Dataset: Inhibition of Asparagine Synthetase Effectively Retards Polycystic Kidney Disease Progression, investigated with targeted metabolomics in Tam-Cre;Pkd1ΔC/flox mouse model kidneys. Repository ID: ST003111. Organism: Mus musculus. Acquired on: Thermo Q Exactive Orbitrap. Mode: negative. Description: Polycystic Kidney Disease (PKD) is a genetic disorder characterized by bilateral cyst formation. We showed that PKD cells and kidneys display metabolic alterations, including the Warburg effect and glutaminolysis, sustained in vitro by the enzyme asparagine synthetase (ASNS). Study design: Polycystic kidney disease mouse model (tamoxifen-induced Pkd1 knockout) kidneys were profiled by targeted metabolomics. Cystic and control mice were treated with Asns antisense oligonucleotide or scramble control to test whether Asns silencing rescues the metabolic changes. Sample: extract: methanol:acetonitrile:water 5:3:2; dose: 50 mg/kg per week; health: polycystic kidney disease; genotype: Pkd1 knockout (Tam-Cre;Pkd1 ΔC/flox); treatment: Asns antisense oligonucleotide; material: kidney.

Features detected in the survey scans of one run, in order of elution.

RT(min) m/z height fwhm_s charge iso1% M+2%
2.76 245.067 7.5e4 11 - - -
2.76 727.003 6.4e4 2 - - -
2.76 390.329 8.4e4 14 - - -
2.76 538.377 6.5e4 11 - - -
2.76 240.081 6.2e4 5 - - -
2.76 160.943 6.1e4 8 - - -
2.77 771.518 3.2e5 5 - - -
2.77 818.592 1.8e5 19 - - -
2.77 365.247 1.5e5 2 - - -
2.77 140.986 8.7e4 13 - - -
2.77 445.336 8.0e4 15 - - -
2.77 486.273 7.9e4 5 - - -
2.77 313.238 7.1e4 5 - - -
2.77 419.319 7.0e4 8 - - -
2.77 870.618 5.9e4 3 - - -
2.77 375.277 1.5e5 2 - - -
2.77 451.325 6.7e4 10 - - -
2.77 405.286 6.2e4 2 - - -
2.78 136.863 1.4e5 2 - - -
2.78 127.001 7.8e4 14 - - -
2.78 411.348 1.5e5 2 1 30 -
2.78 203.056 8.1e4 15 - - -
2.78 753.625 1.7e5 2 1 71 -
2.78 375.221 1.5e5 2 - - -
2.78 67.726 1.1e5 1 - - -
2.78 441.341 1.1e5 2 - - -
2.78 521.387 7.2e4 4 - - -
2.78 513.365 6.0e4 8 - - -
2.78 595.370 5.9e4 3 - - -
2.79 329.249 5.2e5 2 1 22 -
2.79 185.118 8.3e4 5 - - -
2.79 185.046 6.3e4 17 - - -
2.79 339.327 1.9e5 8 - - -
2.79 787.532 8.2e4 11 - - -
2.79 165.041 8.1e4 3 - - -
2.79 792.551 6.4e4 4 - - -
2.80 83.025 4.3e5 2 - - -
2.80 389.331 2.0e5 6 - - -
2.80 99.020 6.7e4 5 - - -
2.80 395.293 6.7e4 5 - - -
2.80 375.310 6.2e4 2 - - -
2.80 239.060 4.9e5 2 - - -
2.80 389.296 4.4e5 3 - - -
2.80 97.328 2.3e5 7 - - -
2.80 313.079 2.0e5 1 - - -
2.80 768.546 1.6e5 15 - - -
2.80 742.539 1.5e5 26 - - -
2.80 571.112 1.4e5 1 - - -
2.80 223.028 1.4e5 2 - - -
2.80 854.591 1.1e5 3 - - -
2.80 128.035 1.0e5 9 - - -
2.80 613.396 9.0e4 4 - - -
2.80 257.140 8.2e4 6 - - -
2.80 804.576 8.1e4 9 - - -
2.81 736.492 2.9e5 16 - - -
2.81 299.259 2.9e5 2 1 15 -
2.81 715.610 1.8e5 2 1 49 -
2.81 194.049 1.3e5 21 - - -
2.81 259.119 1.3e5 7 - - -
2.81 476.278 1.2e5 4 - - -
2.81 389.283 1.2e5 3 - - -
2.81 273.134 1.0e5 3 - - -
2.81 618.485 9.4e4 11 - - -
2.81 851.563 9.1e4 3 - - -
2.81 471.333 8.5e4 4 - - -
2.81 677.449 8.2e4 4 - - -
2.81 809.517 8.2e4 7 - - -
2.81 96.009 7.8e4 3 - - -
2.81 415.307 7.4e4 1 - - -
2.81 161.046 6.8e4 15 - - -
2.81 789.548 6.7e4 11 - - -
2.81 903.525 6.5e4 5 - - -
2.81 366.346 6.3e4 2 - - -
2.81 840.532 6.3e4 4 - - -
2.81 301.129 6.3e4 15 - - -
2.81 807.500 6.2e4 4 - - -
2.81 465.318 5.9e4 4 - - -
2.81 271.228 5.8e4 5 - - -
2.81 66.010 1.3e5 3 - - -
2.81 65.015 1.1e5 5 - - -
2.81 459.351 9.7e4 16 - - -
2.81 762.584 7.3e4 18 - - -
2.82 80.917 5.3e5 2 - - -
2.82 99.926 2.6e5 9 - - -
2.82 365.343 1.8e5 6 - - -
2.82 85.030 6.5e4 2 - - -
2.82 797.534 6.1e4 3 - - -
2.82 521.387 5.9e4 2 - - -
2.83 141.017 3.7e5 19 - - -
2.83 551.363 7.5e4 19 - - -
2.83 481.302 7.2e4 12 - - -
2.83 827.564 7.7e4 11 - - -
2.83 341.196 7.2e4 22 - - -
2.83 538.387 6.6e4 2 - - -
2.83 82.057 6.3e4 19 - - -
2.84 136.863 1.8e5 5 - - -
2.84 103.040 7.3e4 12 - - -
2.84 173.046 5.5e5 11 - - -
2.84 365.247 5.0e5 2 1 22 34
2.84 845.611 2.6e5 21 - - -
2.84 375.276 2.4e5 2 - - -
2.84 97.328 2.2e5 12 - - -
2.84 366.221 8.9e4 6 - - -
2.85 740.525 5.5e5 5 1 58 -
2.85 433.333 1.2e5 2 1 33 -
2.85 486.274 8.6e4 3 - - -
2.85 271.119 8.2e4 15 - - -
2.85 287.114 7.6e4 7 - - -
2.85 655.457 7.4e4 5 - - -
2.85 842.584 7.0e4 11 - - -
2.85 489.362 6.7e4 5 - - -
2.85 309.174 5.9e4 9 - - -
2.85 759.566 5.8e4 3 - - -
2.85 464.315 1.9e5 10 - - -
2.85 852.576 7.7e4 6 - - -
2.86 715.610 2.3e5 2 1 60 -
2.86 117.056 1.2e5 11 - - -
2.86 547.422 1.1e5 2 - - -
2.86 609.528 3.2e5 2 1 50 -
2.86 337.205 1.8e5 2 - - -
2.87 404.328 1.0e5 5 - - -
2.87 461.349 1.0e5 6 - - -
2.87 371.138 7.6e4 8 - - -
2.87 713.494 7.4e4 4 2 65 -
2.87 538.377 6.1e4 7 - - -
2.87 80.917 5.4e5 3 - - -
2.87 305.249 4.7e5 2 1 29 -
2.87 635.544 7.8e4 3 - - -
2.88 78.919 5.0e5 5 - - -
2.88 863.556 3.5e5 6 - - -
2.88 315.145 8.1e4 6 - - -
2.88 792.551 6.9e4 5 - - -
2.88 257.139 6.9e4 9 - - -
2.88 134.035 5.9e4 2 - - -
2.88 174.049 5.8e4 10 - - -
2.88 389.292 5.4e5 11 - - -
2.88 327.254 1.6e5 2 - - -
2.88 389.336 1.1e5 5 - - -
2.88 171.066 8.7e4 6 - - -
2.88 159.030 6.7e4 7 - - -
2.88 96.009 5.9e4 4 - - -
2.88 112.999 5.9e4 6 - - -
2.88 840.532 7.2e4 3 - - -
2.88 513.366 6.5e4 3 - - -
2.89 415.306 1.4e5 2 - - -
2.89 393.312 8.6e4 15 - - -
2.89 328.232 7.2e4 8 - - -
2.89 391.262 6.0e4 1 - - -
2.89 216.854 3.2e5 50 - - -
2.89 485.348 2.5e5 2 - - -
2.89 899.565 1.0e5 3 1 47 -
2.89 627.411 8.6e4 3 - - -
2.89 95.728 7.5e4 4 - - -
2.89 243.124 7.1e4 6 - - -
2.89 866.463 6.8e4 1 - - -
2.90 279.127 7.1e4 2 - - -
2.90 655.456 6.7e4 2 - - -
2.90 442.266 6.1e4 5 - - -
2.90 375.278 8.0e4 6 - - -
2.90 213.150 7.0e4 22 - - -
2.90 475.382 5.9e4 3 - - -
2.91 269.249 7.6e4 6 - - -
2.91 389.282 7.5e4 2 - - -
2.91 382.341 7.1e4 2 - - -
2.91 115.051 5.8e4 16 - - -
2.91 641.591 1.9e5 4 - - -
2.91 381.337 1.6e5 2 - - -
2.91 221.082 7.9e4 15 - - -
2.91 99.045 6.3e4 6 - - -
2.92 759.518 1.0e5 5 - - -
2.92 330.292 7.5e4 10 - - -
2.92 405.304 7.0e4 5 - - -
2.92 715.492 6.0e4 2 - - -
2.92 867.595 1.0e5 3 - - -
2.92 611.329 7.1e4 5 - - -
2.92 487.419 6.1e4 6 - - -
2.93 80.917 5.6e5 4 - - -
2.93 116.926 4.6e5 6 - - -
2.93 597.529 4.3e5 4 1 37 -
2.93 535.403 2.4e5 14 - - -
2.93 741.508 1.9e5 5 - - -
2.93 93.021 1.5e5 8 - - -
2.93 642.594 1.2e5 3 - - -
2.93 213.077 1.0e5 4 - - -
2.93 383.317 8.2e4 1 - - -
2.93 513.366 7.5e4 4 - - -
2.93 84.947 6.9e4 13 - - -
2.93 405.286 6.1e4 14 - - -
2.93 229.144 6.0e4 3 - - -
2.93 814.560 6.0e4 6 - - -
2.93 389.296 4.2e5 4 1 19 -
2.93 399.097 3.4e5 2 1 22 -
2.93 783.500 8.5e4 12 - - -
2.93 240.077 7.3e4 15 - - -
2.93 870.621 6.8e4 14 - - -
2.93 780.519 6.7e4 4 - - -
2.93 865.452 6.7e4 6 - - -
2.93 473.403 6.3e4 3 - - -
2.93 317.161 6.0e4 4 - - -
2.93 695.466 5.9e4 3 - - -
2.93 271.228 5.8e4 9 - - -
2.94 106.041 2.2e5 1 - - -
2.94 459.118 1.8e5 2 1 45 37
2.94 724.486 5.9e4 9 - - -
2.94 305.249 2.1e5 2 - - -
2.95 132.900 2.5e5 1 - - -
2.95 103.040 7.2e4 8 - - -
2.95 430.216 6.2e4 3 - - -
2.95 521.397 5.9e4 2 - - -
2.96 126.965 6.5e5 8 - - -
2.96 661.560 1.6e5 2 1 48 -
2.96 742.511 8.8e4 10 - - -
2.96 390.294 6.1e4 3 - - -
2.97 112.988 1.3e5 3 - - -
2.97 337.311 1.2e5 5 - - -
2.97 806.498 7.6e4 7 - - -
2.97 78.919 5.6e5 14 - - -
2.97 134.897 7.4e4 4 - - -
2.99 341.270 4.2e5 2 1 27 -
2.99 797.534 1.3e5 5 1 67 -
2.99 671.565 8.8e4 2 - - -
2.99 366.217 6.2e4 2 - - -
2.99 80.917 5.2e5 5 - - -
2.99 461.349 6.2e4 4 - - -
2.99 558.402 6.1e4 9 - - -
3.00 499.364 1.5e5 3 1 48 -
3.00 136.863 1.4e5 3 - - -
3.00 672.568 6.5e4 1 - - -
3.00 119.035 7.0e4 6 - - -
3.00 389.336 6.9e4 6 - - -
3.02 389.331 1.8e5 6 - - -
3.02 712.489 7.6e4 5 - - -
3.02 297.244 7.6e4 5 - - -
3.02 487.419 6.2e4 4 - - -
3.02 713.494 6.1e4 4 - - -
3.02 723.516 4.6e5 39 - - -
3.02 389.296 3.7e5 4 - - -
3.02 425.185 1.4e5 7 - - -
3.02 366.222 1.3e5 4 - - -
3.02 389.288 9.7e4 2 - - -
3.02 914.584 8.8e4 8 - - -
3.02 169.051 8.3e4 18 - - -
3.02 133.992 7.7e4 8 - - -
3.02 241.108 6.7e4 14 - - -
3.02 725.494 6.6e4 6 2 68 -
3.02 307.194 6.6e4 8 - - -
3.02 214.859 6.3e4 2 - - -
3.02 269.212 5.9e4 9 - - -
3.03 201.957 1.6e5 4 - - -
3.03 838.433 9.0e4 1 - - -
3.03 390.328 6.8e4 2 - - -
3.03 898.490 6.0e4 4 - - -
3.03 83.025 6.5e5 1 - - -
3.03 107.036 8.1e4 2 - - -
3.03 96.009 7.1e4 3 - - -
3.04 118.016 1.2e5 6 - - -
3.04 724.520 1.4e5 2 - - -
3.05 793.538 6.1e4 2 - - -
3.05 369.259 9.7e4 12 - - -
3.05 411.348 8.2e4 6 - - -
3.06 65.059 5.6e5 1 - - -
3.06 136.863 1.5e5 5 - - -
3.06 913.581 1.4e5 7 - - -
3.06 126.965 6.1e5 4 - - -
3.06 168.989 8.4e4 12 - - -
3.06 258.241 7.2e4 2 - - -
3.06 561.438 6.3e5 3 - - -
3.06 495.318 4.1e5 2 1 24 -
3.06 613.560 2.2e5 4 - - -
3.06 588.527 1.6e5 2 - - -
3.06 528.310 1.3e5 6 - - -
3.06 355.158 1.2e5 1 - - -
3.06 217.072 1.0e5 4 - - -
3.06 293.207 9.5e4 2 - - -
3.06 315.254 9.1e4 2 - - -
3.06 369.268 7.4e4 9 - - -
3.06 299.259 6.9e4 4 - - -
3.06 99.009 6.1e4 2 - - -
3.07 301.239 5.6e5 2 1 27 -
3.07 291.210 3.3e5 2 - - -
3.07 65.170 2.4e5 2 - - -
3.07 789.592 1.0e5 3 1 58 -
3.07 135.971 6.4e4 9 - - -
3.07 349.242 5.8e4 2 - - -
3.07 533.455 5.8e4 2 - - -
3.07 393.296 1.9e5 24 - - -
3.07 137.892 1.7e5 5 - - -
3.07 337.236 1.7e5 3 - - -
3.07 317.251 1.3e5 2 - - -
3.07 807.603 7.8e4 2 - - -
3.07 169.051 7.2e4 4 - - -
3.07 468.282 6.8e4 8 - - -
3.07 153.869 6.7e4 5 - - -
3.07 116.035 6.0e4 7 - - -
3.07 669.298 5.8e4 2 - - -
3.08 731.631 2.1e5 2 - - -
3.08 562.440 2.0e5 3 - - -
3.08 614.563 1.4e5 4 - - -
3.08 661.526 1.1e5 2 - - -
3.08 66.010 1.0e5 2 - - -
3.08 137.987 8.4e4 4 - - -
3.08 397.254 6.3e4 4 - - -
3.08 112.015 6.0e4 8 - - -
3.08 393.288 6.2e4 4 - - -
3.09 242.176 1.3e5 8 - - -
3.09 680.478 1.1e5 3 - - -
3.09 395.293 1.1e5 9 - - -
3.09 241.108 8.5e4 3 - - -
3.09 451.291 7.2e4 5 - - -
3.09 821.566 7.2e4 4 - - -
3.09 97.328 1.2e5 1 - - -
3.09 430.216 7.7e4 5 - - -
3.09 103.040 6.4e4 3 - - -
3.09 425.364 5.8e4 1 - - -
3.10 173.046 5.7e5 25 1 11 -
3.10 389.292 2.9e5 3 - - -
3.10 513.355 1.2e5 5 - - -
3.10 389.282 8.3e4 4 - - -
3.10 229.072 8.2e4 4 - - -
3.10 870.620 8.1e4 5 - - -
3.10 762.584 6.8e4 6 - - -
3.10 344.175 5.9e4 3 - - -
3.10 194.906 5.9e4 5 - - -
3.10 368.266 6.0e5 60 - - -
3.10 473.385 4.9e5 32 - - -
3.10 755.641 4.6e5 2 1 55 10
3.10 389.325 3.4e5 4 - - -
3.10 180.034 3.4e5 28 - - -
3.10 429.213 3.4e5 1 - - -
3.10 443.356 3.3e5 2 1 28 -
3.10 485.271 2.9e5 11 1 37 45
3.10 587.453 2.5e5 2 1 38 -
3.10 317.225 1.7e5 3 - - -
3.10 67.950 1.6e5 2 - - -
3.10 760.492 1.4e5 11 1 70 -
3.10 241.072 1.3e5 2 - - -
3.10 704.569 1.2e5 4 - - -
3.10 793.539 1.1e5 2 - - -
3.10 327.254 1.1e5 2 - - -
3.10 199.061 9.6e4 8 - - -
3.10 864.449 9.1e4 6 - - -
3.10 854.592 8.5e4 2 - - -
3.10 743.543 8.4e4 6 - - -
3.10 573.310 8.3e4 2 - - -
3.10 871.570 7.1e4 4 - - -
3.10 806.497 7.0e4 5 - - -
3.10 199.098 6.9e4 16 - - -
3.10 327.180 6.8e4 19 - - -
3.10 199.170 6.5e4 6 - - -
3.10 202.076 6.2e4 5 - - -
3.10 361.278 6.1e4 4 - - -
3.10 70.312 5.9e4 2 - - -
3.11 377.236 4.3e5 2 1 19 -
3.11 521.334 9.1e4 2 - - -
3.11 563.505 1.2e5 2 - - -
3.11 547.422 6.3e4 13 - - -
3.12 136.863 1.1e5 2 - - -
3.12 363.252 8.9e4 2 - - -
3.12 369.268 6.0e4 4 - - -
3.13 159.939 5.2e5 3 - - -
3.13 389.296 2.4e5 2 - - -
3.14 450.297 7.5e4 9 - - -
3.14 136.863 1.3e5 3 - - -
3.14 389.272 6.1e4 2 - - -
3.14 680.549 5.8e4 2 - - -
3.15 133.992 8.3e4 9 - - -
3.15 112.015 5.9e4 11 - - -
3.15 112.988 9.3e4 2 - - -
3.15 473.368 6.4e4 6 - - -
3.15 342.173 7.7e4 3 - - -
3.15 96.009 6.5e4 8 - - -
3.16 389.326 3.1e5 8 1 19 13
3.16 417.322 2.1e5 2 1 23 -
3.16 535.413 1.8e5 27 - - -
3.16 126.965 6.4e5 28 - - -
3.16 106.041 5.2e5 2 - - -
3.16 393.278 1.3e5 2 1 37 48
3.17 267.233 5.9e4 4 - - -
3.18 307.264 5.8e5 2 1 21 -
3.18 389.293 3.0e5 6 1 15 -
3.18 83.058 2.5e5 5 - - -
3.18 701.594 2.5e5 11 - - -
3.18 535.403 2.2e5 12 - - -
3.18 868.607 1.8e5 13 - - -
3.18 417.205 1.3e5 2 - - -
3.18 822.438 9.4e4 2 - - -
3.18 83.169 8.7e4 4 - - -
3.18 185.118 8.2e4 8 - - -
3.18 783.500 7.0e4 6 - - -
3.18 341.270 6.7e4 3 - - -
3.18 819.595 6.6e4 6 - - -
3.18 515.282 6.1e4 11 - - -
3.18 341.196 6.0e4 8 - - -
3.18 365.249 5.8e4 4 - - -
3.18 851.563 5.8e4 7 - - -
3.18 78.919 5.4e5 9 - - -
3.18 596.348 9.8e4 7 - - -
3.18 637.560 9.7e4 2 - - -
3.18 441.250 9.6e4 2 - - -
3.18 847.443 9.2e4 3 - - -
